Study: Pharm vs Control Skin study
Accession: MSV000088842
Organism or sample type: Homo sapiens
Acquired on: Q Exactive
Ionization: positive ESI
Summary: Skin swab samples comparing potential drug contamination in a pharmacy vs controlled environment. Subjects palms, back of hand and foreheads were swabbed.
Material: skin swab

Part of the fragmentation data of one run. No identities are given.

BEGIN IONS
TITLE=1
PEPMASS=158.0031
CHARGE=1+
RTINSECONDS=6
69.9429 4
71.0710 5
78.0160 13
78.9974 18
97.0078 41
106.9921 87
125.0026 100
130.0078 8
142.9874 5
148.0187 6
148.8650 5
END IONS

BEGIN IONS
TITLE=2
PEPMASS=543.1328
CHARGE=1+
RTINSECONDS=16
78.0699 6
90.8631 6
134.0957 7
154.9323 5
158.9966 11
177.0068 7
201.0089 7
208.9775 7
219.0181 13
242.9951 9
261.0286 14
279.0391 13
294.0171 8
309.0515 8
321.0501 9
363.0612 14
381.0782 8
394.1384 7
543.1324 100
END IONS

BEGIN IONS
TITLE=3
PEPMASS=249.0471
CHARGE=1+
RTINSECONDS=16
98.9755 10
101.0085 9
119.0191 13
129.0034 100
131.0191 10
143.0191 72
147.0140 87
153.0043 7
155.0190 67
158.9968 7
159.0140 37
161.0297 22
170.0303 6
171.0140 14
173.0298 39
177.0246 17
183.0148 8
189.0247 77
219.0354 5
221.0510 20
231.0350 6
249.0460 81
END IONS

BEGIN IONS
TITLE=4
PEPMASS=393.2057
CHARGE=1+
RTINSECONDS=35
78.0479 10
78.0520 7
97.0244 5
112.1123 100
267.8541 5
312.1876 11
312.2239 8
393.2093 7
END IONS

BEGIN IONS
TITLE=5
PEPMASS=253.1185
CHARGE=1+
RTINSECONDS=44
60.0449 5
69.0705 4
73.0653 4
97.0650 7
120.0812 6
121.0398 32
123.0444 3
139.0500 5
166.0870 8
217.0978 3
235.1081 100
253.1221 58
END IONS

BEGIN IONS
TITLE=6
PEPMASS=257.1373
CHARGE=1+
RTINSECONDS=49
89.0602 7
91.8930 5
95.0498 11
95.0860 6
99.0443 10
108.9696 5
109.0652 5
111.0448 7
111.0808 14
121.0651 5
123.0812 6
147.8400 5
151.0749 6
165.0914 6
179.1064 5
221.0819 8
221.1187 7
239.0924 6
239.1281 8
257.1363 100
END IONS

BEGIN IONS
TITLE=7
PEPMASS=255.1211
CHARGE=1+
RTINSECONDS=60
60.8876 6
91.8921 12
95.0491 7
99.0441 10
107.0858 8
123.1172 6
209.0808 6
223.0947 11
237.1119 8
255.1207 100
END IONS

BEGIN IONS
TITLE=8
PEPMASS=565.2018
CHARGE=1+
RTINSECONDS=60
91.8932 7
121.8531 6
146.0603 17
158.8233 5
188.0709 100
205.0974 23
268.8655 7
474.7451 5
END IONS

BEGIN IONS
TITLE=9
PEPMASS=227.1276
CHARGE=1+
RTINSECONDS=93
69.0340 19
71.0495 14
99.0442 29
107.0856 19
109.0650 22
109.1014 32
121.0649 15
121.1011 19
123.0805 26
125.0603 27
125.0962 100
133.1014 14
135.0806 14
149.0598 15
149.0961 22
151.0758 16
151.1122 24
167.0705 40
167.1068 14
209.1173 13
209.1535 16
227.1255 71
END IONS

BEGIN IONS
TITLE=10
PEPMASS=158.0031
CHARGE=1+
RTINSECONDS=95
70.0656 49
78.0842 8
78.0882 6
78.9973 15
97.0076 31
106.9920 87
112.0855 5
125.0026 100
130.0080 6
END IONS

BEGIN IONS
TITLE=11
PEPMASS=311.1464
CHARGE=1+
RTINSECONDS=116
54.9571 4
93.9748 5
157.9253 6
197.0807 8
221.0813 16
293.1346 6
311.1461 100
END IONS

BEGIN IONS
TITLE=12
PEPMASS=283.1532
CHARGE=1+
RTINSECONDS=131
95.0493 7
95.0853 3
99.0442 24
99.0804 4
109.0649 4
123.0807 5
137.0959 4
139.0754 3
145.1011 4
147.0806 4
165.0916 7
183.1025 8
187.1116 4
189.0912 4
205.1224 8
207.1009 4
223.1327 4
225.1103 5
229.1218 3
247.1332 13
265.1430 38
283.1519 100
END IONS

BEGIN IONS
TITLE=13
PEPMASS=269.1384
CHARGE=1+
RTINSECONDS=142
81.0702 27
95.0493 27
95.0861 16
99.0441 34
109.0649 98
111.0810 17
123.0805 42
125.0601 22
127.0759 18
141.0911 67
145.1019 21
149.0961 24
151.0762 18
163.1118 29
169.0863 72
173.0962 67
187.0971 65
191.1067 46
209.1179 15
233.1176 66
251.1283 48
269.1367 100
END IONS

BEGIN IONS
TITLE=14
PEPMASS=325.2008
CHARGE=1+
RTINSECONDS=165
81.0701 11
85.0650 9
95.0493 14
95.0857 10
97.0649 13
99.0443 25
107.0857 12
109.0649 20
123.0805 19
125.0962 12
137.0964 10
149.0963 9
153.0913 10
165.0911 10
179.1071 9
181.0496 51
183.1014 10
191.0819 9
197.1178 9
207.1376 10
307.1923 11
325.1993 100
END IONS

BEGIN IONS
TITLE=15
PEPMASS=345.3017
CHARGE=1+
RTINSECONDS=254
226.2168 21
240.2326 36
241.2359 53
242.2388 100
END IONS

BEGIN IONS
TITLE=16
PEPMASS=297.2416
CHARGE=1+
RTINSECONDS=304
67.0547 14
71.0495 14
71.0859 18
79.0547 10
81.0701 30
83.0858 9
93.0701 18
95.0856 25
105.0699 9
107.0858 19
109.1012 22
111.0805 13
119.0860 11
121.1015 18
123.1167 9
135.1171 16
145.1013 9
151.1126 13
215.1799 12
251.2002 23
279.2317 14
297.2406 100
END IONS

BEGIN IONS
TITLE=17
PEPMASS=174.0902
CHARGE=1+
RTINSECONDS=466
58.0754 5
59.9865 6
65.0263 15
78.0827 11
78.0868 11
92.0370 65
106.0528 8
111.0554 12
133.0637 56
147.1175 8
150.0708 6
174.0902 100
END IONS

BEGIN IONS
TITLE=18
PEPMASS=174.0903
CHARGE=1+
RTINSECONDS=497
65.0265 14
78.0564 10
78.0601 6
92.0370 82
106.0522 7
111.0553 13
133.0638 61
174.0902 100
END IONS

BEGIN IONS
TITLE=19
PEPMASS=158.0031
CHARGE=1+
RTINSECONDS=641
77.9147 3
78.9974 19
86.0968 3
97.0078 43
106.9921 78
111.9684 4
112.1123 10
125.0027 100
130.0087 4
148.0186 4
END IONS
